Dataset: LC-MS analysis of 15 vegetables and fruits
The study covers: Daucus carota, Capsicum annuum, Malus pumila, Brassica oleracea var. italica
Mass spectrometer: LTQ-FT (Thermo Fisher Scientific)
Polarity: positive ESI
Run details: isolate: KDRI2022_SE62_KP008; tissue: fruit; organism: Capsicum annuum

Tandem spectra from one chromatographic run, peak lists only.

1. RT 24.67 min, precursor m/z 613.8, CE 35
355.1  64; 356.1  5; 421.1  5; 466.3  4; 484.1  100; 485.1  8; 515.0  3; 577.4  4;
595.2  14; 596.2  11

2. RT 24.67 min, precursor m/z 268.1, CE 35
135.9  100

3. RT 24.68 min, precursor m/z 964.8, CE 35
300.3  17; 706.0  100; 728.3  31; 745.0  25; 817.1  19; 833.1  15; 835.3  97; 836.2  18;
946.1  75; 947.8  38

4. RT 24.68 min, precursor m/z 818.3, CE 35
286.8  11; 311.0  14; 332.2  23; 347.1  37; 365.0  32; 435.2  12; 436.1  100; 521.1  10;
736.3  10; 800.1  67

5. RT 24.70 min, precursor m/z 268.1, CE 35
135.9  100

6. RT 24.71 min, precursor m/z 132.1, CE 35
85.9  100

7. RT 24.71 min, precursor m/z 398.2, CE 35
131.9  100; 380.2  3

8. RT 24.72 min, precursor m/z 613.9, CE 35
355.2  51; 356.0  6; 409.2  6; 465.7  4; 473.4  4; 484.1  100; 485.2  18; 569.4  4;
595.2  21; 596.2  14

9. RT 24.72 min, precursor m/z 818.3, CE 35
241.1  15; 269.1  13; 286.2  7; 287.0  14; 347.2  43; 364.7  42; 414.9  10; 418.3  7;
436.1  100; 800.1  49

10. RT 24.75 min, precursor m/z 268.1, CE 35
135.9  100

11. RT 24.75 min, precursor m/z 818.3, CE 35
287.0  48; 329.3  15; 332.1  19; 347.1  28; 365.0  64; 418.2  10; 436.2  100; 521.0  10;
664.0  11; 800.0  26

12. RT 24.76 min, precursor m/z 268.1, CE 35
135.9  79; 136.9  100

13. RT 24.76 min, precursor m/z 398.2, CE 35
132.0  100; 380.2  5

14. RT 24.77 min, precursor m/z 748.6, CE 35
295.2  41; 376.9  38; 589.8  41; 596.1  30; 616.9  100; 636.2  46; 694.0  34; 712.3  33;
715.3  99; 730.1  65

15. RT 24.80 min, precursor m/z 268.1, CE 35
135.9  82; 136.9  100

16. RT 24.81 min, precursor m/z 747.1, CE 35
333.3  38; 459.3  23; 569.4  27; 615.0  26; 616.0  61; 703.1  37; 719.0  100; 728.9  72;
729.5  42; 730.2  29

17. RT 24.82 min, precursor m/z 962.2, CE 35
535.1  20; 544.1  34; 591.9  36; 662.2  9; 760.5  100; 875.5  17; 943.7  19

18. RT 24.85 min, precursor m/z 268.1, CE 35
135.9  85; 136.9  100

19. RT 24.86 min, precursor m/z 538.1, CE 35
231.1  7; 306.0  13; 317.1  6; 334.0  100; 409.1  75; 520.1  10

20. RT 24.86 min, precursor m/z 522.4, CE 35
321.9  23; 347.2  25; 388.0  23; 391.0  100; 394.3  27; 474.1  25; 476.0  20; 504.8  26;
505.5  34; 513.5  31

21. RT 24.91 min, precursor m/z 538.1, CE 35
231.1  7; 306.1  12; 317.1  5; 334.0  100; 409.0  74; 520.1  14

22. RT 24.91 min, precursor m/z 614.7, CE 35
303.0  54; 355.2  100; 356.2  55; 357.2  73; 370.4  34; 484.0  59; 485.2  68; 486.1  60;
596.2  65; 598.3  23

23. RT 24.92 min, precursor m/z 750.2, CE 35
475.2  33; 557.4  41; 592.6  100; 618.8  76; 642.0  60; 651.5  54; 665.8  68; 684.8  99;
696.5  42; 731.2  37

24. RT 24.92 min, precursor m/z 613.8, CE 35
355.1  70; 356.0  6; 466.3  7; 482.3  8; 483.0  7; 484.1  100; 485.2  19; 569.2  6;
595.3  26; 596.3  6

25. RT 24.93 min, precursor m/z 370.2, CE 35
132.0  45; 324.1  4; 342.2  100

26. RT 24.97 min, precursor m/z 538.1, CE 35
231.0  7; 306.0  11; 317.0  5; 334.0  100; 409.1  75; 520.2  10

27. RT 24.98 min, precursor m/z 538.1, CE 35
231.0  6; 232.1  6; 306.1  8; 307.1  10; 317.3  4; 334.0  70; 335.0  100; 409.0  33;
410.0  82; 521.2  17

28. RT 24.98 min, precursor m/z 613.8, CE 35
352.3  7; 355.2  54; 415.5  5; 481.4  6; 484.1  100; 485.3  6; 488.2  5; 595.2  17;
596.0  14; 601.7  12

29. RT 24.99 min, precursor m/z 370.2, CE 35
132.0  23; 324.1  3; 342.2  100; 352.1  4

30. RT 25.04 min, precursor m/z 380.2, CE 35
218.0  100

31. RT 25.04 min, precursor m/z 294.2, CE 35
276.1  100

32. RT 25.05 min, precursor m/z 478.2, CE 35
150.3  22; 167.0  52; 303.9  27; 380.2  53; 411.8  28; 430.7  29; 436.9  25; 445.5  35;
460.2  100; 469.2  40

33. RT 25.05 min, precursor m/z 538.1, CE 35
231.1  6; 232.1  4; 306.0  11; 307.0  7; 318.0  5; 334.0  64; 335.0  100; 409.0  33;
410.0  85; 521.1  20

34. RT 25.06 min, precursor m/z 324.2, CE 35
212.0  3; 268.1  100

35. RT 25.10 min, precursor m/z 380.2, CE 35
218.1  100

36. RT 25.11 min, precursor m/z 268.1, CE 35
135.9  100

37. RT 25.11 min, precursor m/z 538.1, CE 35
230.9  4; 232.0  5; 306.0  11; 307.1  10; 318.2  7; 334.1  72; 335.0  100; 409.1  31;
410.1  78; 521.2  21

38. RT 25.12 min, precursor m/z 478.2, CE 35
251.1  22; 308.5  25; 349.3  19; 380.2  100; 426.2  50; 431.7  60; 440.8  44; 460.0  72;
460.8  36; 469.1  61

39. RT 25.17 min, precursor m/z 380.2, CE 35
218.0  100

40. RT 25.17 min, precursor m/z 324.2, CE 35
212.0  3; 268.1  100

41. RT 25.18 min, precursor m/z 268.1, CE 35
135.9  100

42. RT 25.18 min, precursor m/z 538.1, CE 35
231.0  5; 306.1  4; 308.0  9; 334.0  17; 335.2  26; 336.0  100; 409.0  7; 410.2  18;
411.2  89; 522.3  20

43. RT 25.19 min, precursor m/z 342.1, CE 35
180.0  100

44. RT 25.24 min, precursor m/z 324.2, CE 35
268.1  100

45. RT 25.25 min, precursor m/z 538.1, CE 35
233.0  4; 308.0  12; 319.1  7; 334.1  19; 335.2  27; 336.1  100; 409.0  7; 410.3  29;
411.1  76; 522.1  17

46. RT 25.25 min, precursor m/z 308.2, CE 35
129.2  4; 146.1  10; 155.0  4; 163.0  5; 178.9  7; 220.1  19; 234.1  36; 251.1  10;
290.1  30; 291.1  100

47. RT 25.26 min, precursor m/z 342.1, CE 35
180.0  100; 227.1  3; 324.0  4

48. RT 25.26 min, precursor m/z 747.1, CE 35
297.4  52; 359.3  39; 370.2  100; 377.3  51; 378.5  76; 396.9  66; 483.1  48; 518.3  68;
606.2  47; 614.3  80

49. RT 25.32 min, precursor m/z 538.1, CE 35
231.0  6; 306.1  11; 317.1  4; 334.0  100; 409.0  67; 520.1  11

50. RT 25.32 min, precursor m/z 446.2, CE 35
135.0  7; 151.9  100

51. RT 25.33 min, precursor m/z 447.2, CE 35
147.9  8; 151.9  26; 153.0  12; 200.9  18; 247.1  100; 255.1  4; 271.7  4; 300.0  58;
429.2  16

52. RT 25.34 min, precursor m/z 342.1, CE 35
180.0  100; 227.1  6; 324.2  4

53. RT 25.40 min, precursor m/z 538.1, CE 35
231.0  7; 306.0  13; 317.1  5; 334.0  100; 409.1  71; 520.2  13

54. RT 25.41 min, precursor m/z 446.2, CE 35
134.9  8; 152.0  100; 428.3  5

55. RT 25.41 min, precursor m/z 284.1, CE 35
151.9  100

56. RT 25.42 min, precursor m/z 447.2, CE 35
148.0  7; 152.0  10; 152.9  7; 201.1  19; 247.0  100; 255.0  5; 272.0  3; 300.0  47;
376.3  4; 429.1  17

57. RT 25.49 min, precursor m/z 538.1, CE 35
231.0  7; 306.1  11; 317.1  5; 334.0  100; 409.1  73; 520.2  13

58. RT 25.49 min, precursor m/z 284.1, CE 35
151.9  100

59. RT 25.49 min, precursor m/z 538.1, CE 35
230.9  7; 232.0  5; 306.0  8; 307.1  9; 317.0  5; 334.0  60; 335.0  100; 409.0  27;
410.1  80; 521.2  16

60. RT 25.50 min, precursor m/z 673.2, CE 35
229.1  41; 361.2  46; 426.5  11; 432.3  19; 483.5  9; 540.7  22; 541.4  100; 637.4  14;
655.4  19; 659.4  13

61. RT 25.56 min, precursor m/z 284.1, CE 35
151.9  100

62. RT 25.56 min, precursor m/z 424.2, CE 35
209.0  7; 227.0  100; 406.2  5

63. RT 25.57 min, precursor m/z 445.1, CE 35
229.0  31; 316.1  56; 319.2  39; 340.8  27; 399.0  25; 400.6  47; 407.6  25; 426.2  66;
427.3  100; 436.2  48

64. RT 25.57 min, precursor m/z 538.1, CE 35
231.0  8; 232.1  5; 306.0  8; 307.0  11; 318.1  5; 334.0  66; 335.0  100; 409.1  35;
410.0  88; 521.2  23

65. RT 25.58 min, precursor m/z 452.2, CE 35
167.0  11; 177.0  20; 209.0  16; 227.0  100; 320.9  6; 408.1  8; 434.2  22; 435.4  13;
443.0  6; 444.1  8

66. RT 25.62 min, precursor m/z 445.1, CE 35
202.9  22; 344.1  26; 356.2  24; 380.8  26; 384.8  28; 407.9  75; 427.2  100; 428.0  28;
434.9  22; 436.1  24

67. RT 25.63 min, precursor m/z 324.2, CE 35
212.0  3; 268.1  100

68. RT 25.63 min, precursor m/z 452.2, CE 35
167.0  10; 176.9  15; 209.0  13; 227.0  100; 235.1  5; 263.1  9; 416.3  5; 434.4  11;
435.4  7; 442.9  6

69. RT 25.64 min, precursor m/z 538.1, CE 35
227.0  6; 231.1  9; 306.1  7; 307.1  12; 334.1  63; 335.1  92; 409.1  35; 410.0  100;
521.1  22; 531.2  9

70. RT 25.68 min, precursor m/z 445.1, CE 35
269.4  22; 298.7  21; 381.1  25; 396.3  22; 407.6  23; 413.3  19; 414.1  19; 427.1  100;
433.6  19; 436.0  35

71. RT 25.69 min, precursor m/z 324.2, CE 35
212.0  4; 268.1  100

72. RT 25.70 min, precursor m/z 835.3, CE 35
294.9  19; 411.1  25; 429.1  100; 516.1  16; 622.6  24; 684.9  25; 702.7  30; 774.1  50;
775.0  21; 816.6  18

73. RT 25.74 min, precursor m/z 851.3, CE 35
376.1  31; 425.1  41; 643.1  58; 665.1  39; 691.5  28; 728.5  100; 747.6  82; 753.1  39

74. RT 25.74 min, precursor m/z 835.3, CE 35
429.2  100; 557.6  9; 570.4  10; 654.6  10; 702.3  22; 705.5  7; 714.2  12; 715.3  7;
774.5  16; 817.7  10

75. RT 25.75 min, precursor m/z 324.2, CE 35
268.1  100

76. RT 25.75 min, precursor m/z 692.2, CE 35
286.0  100; 674.0  22

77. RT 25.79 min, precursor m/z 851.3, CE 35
307.0  26; 445.1  31; 565.1  31; 675.2  27; 703.8  36; 733.9  57; 785.4  61; 801.6  100;
827.8  42; 828.5  70

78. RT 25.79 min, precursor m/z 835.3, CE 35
429.2  100; 505.3  4; 510.4  4; 550.2  4; 645.1  3; 673.2  5; 685.0  9; 701.3  4;
727.0  10; 774.1  4

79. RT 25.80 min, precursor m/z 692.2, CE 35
286.1  100; 674.1  9

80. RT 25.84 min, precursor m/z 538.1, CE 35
227.1  6; 231.0  6; 306.0  11; 317.0  7; 334.1  100; 409.0  73; 520.2  12

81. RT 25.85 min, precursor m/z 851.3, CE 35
444.2  21; 445.0  79; 609.5  37; 620.9  20; 704.5  9; 730.4  17; 773.0  37; 808.6  60;
832.3  23; 838.9  100

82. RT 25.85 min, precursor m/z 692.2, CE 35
227.1  4; 286.1  100; 674.0  9

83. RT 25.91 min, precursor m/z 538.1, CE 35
227.0  6; 231.1  6; 306.1  12; 317.0  6; 334.0  100; 409.0  73; 520.1  15

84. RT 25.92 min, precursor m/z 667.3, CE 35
261.1  100; 623.0  5; 648.0  6; 649.1  11

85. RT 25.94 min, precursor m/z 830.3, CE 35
366.3  12; 441.3  41; 565.2  31; 697.4  84; 698.3  14; 714.4  100; 715.3  71; 764.1  15;
812.2  32; 813.3  16

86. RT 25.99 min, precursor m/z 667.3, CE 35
261.0  100; 623.3  3; 634.6  14; 635.3  4; 648.7  3; 649.5  7; 650.5  6

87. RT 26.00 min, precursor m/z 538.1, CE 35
227.1  9; 231.0  7; 306.1  12; 317.1  5; 334.0  100; 409.0  79; 520.2  15

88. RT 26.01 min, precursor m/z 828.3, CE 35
564.0  39; 566.0  77; 650.1  30; 696.1  39; 697.1  93; 715.0  38; 781.6  62; 786.0  100;
811.4  32; 812.5  42

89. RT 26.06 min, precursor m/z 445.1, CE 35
158.1  31; 203.2  100; 226.1  14; 245.0  14; 269.2  30; 270.2  18; 287.1  59; 312.1  35;
330.0  15; 427.3  69

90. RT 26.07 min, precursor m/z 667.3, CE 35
261.1  100; 443.0  19; 544.9  14; 592.1  10; 617.3  17; 628.1  9; 634.6  49; 638.1  15;
648.6  11; 649.3  25

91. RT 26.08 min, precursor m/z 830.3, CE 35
356.1  26; 474.1  29; 565.2  30; 607.3  25; 695.9  22; 697.0  20; 714.4  82; 739.5  26;
743.8  45; 786.8  100

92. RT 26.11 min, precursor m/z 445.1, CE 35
158.0  26; 203.2  100; 243.1  16; 252.2  17; 269.1  39; 287.1  51; 312.2  39; 330.0  29;
358.4  15; 427.3  81

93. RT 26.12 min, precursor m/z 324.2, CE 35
212.0  4; 268.1  100

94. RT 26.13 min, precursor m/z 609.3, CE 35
203.0  100; 459.0  15; 480.2  14; 509.5  14; 523.2  8; 563.3  7; 565.9  16; 576.4  9;
591.0  48; 593.2  8

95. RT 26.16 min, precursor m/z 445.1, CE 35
158.0  33; 203.1  100; 226.9  21; 241.1  19; 269.1  45; 270.2  21; 287.1  100; 312.1  31;
375.1  20; 427.2  83

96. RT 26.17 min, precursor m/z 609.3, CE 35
203.1  100; 443.2  7; 519.1  10; 559.9  7; 563.3  14; 577.0  9; 591.2  33; 592.2  15;
595.5  20; 600.3  12

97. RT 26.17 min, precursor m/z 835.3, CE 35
429.3  100; 490.6  10; 504.6  10; 561.3  10; 649.4  10; 703.6  20; 770.6  16; 788.7  8;
817.3  14; 822.7  19

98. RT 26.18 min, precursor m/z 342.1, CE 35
180.0  100

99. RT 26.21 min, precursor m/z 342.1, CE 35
180.0  100

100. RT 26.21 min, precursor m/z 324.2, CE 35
212.1  3; 268.1  100

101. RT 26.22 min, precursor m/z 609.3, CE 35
203.0  100; 227.1  11; 417.4  10; 509.6  18; 585.0  13; 591.0  32; 592.3  21; 593.2  19;
595.1  24; 602.6  21

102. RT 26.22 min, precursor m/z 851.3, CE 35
445.5  18; 504.7  37; 538.6  25; 659.1  19; 672.9  28; 679.1  19; 722.2  22; 759.3  15;
808.3  100; 833.4  88

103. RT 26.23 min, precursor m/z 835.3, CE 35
360.6  17; 429.2  100; 621.9  39; 631.0  12; 669.0  11; 737.1  26; 742.3  15; 754.2  11;
786.0  26; 790.4  17

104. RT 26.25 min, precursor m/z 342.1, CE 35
180.0  100

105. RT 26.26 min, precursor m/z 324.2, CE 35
212.1  3; 268.1  100

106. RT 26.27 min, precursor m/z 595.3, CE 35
189.0  100; 227.0  4; 445.0  4; 474.5  5; 475.5  8; 519.7  4; 520.4  5; 558.8  4;
577.1  31; 578.3  4

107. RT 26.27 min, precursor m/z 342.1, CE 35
180.0  82; 181.0  100; 228.1  3; 325.2  4

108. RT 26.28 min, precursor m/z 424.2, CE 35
212.1  11; 213.1  15; 227.0  51; 228.0  100; 251.1  12; 310.0  8; 317.1  24; 389.2  33;
390.3  8; 407.1  82

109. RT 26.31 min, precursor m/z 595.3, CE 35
189.0  100; 335.1  5; 520.1  11; 541.2  6; 545.7  5; 550.6  7; 566.5  7; 577.0  51;
583.6  6; 586.4  7

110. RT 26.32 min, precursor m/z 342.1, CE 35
180.0  88; 181.0  100; 325.1  4; 334.2  3

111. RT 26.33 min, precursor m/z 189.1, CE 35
85.9  100

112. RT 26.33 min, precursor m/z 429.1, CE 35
282.1  4; 410.2  5; 411.2  100; 412.2  8

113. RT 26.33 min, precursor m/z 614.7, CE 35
355.1  78; 357.1  35; 393.5  37; 425.6  31; 485.2  44; 553.0  100; 571.7  34; 583.6  51;
596.4  76; 597.3  65

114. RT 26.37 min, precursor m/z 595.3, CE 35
189.1  100; 285.2  3; 447.9  5; 508.3  4; 540.7  9; 541.5  4; 551.3  6; 570.9  7;
577.0  21

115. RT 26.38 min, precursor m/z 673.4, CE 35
229.0  26; 300.2  7; 313.3  8; 361.2  53; 426.3  6; 432.2  12; 541.3  100; 576.4  4;
619.4  6; 637.3  11

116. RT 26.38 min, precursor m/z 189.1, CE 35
85.8  100

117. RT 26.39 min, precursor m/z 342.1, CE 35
179.9  82; 181.0  100; 325.1  11

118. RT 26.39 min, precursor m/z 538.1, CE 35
231.0  5; 306.1  12; 317.1  5; 334.1  100; 409.1  72; 520.1  11
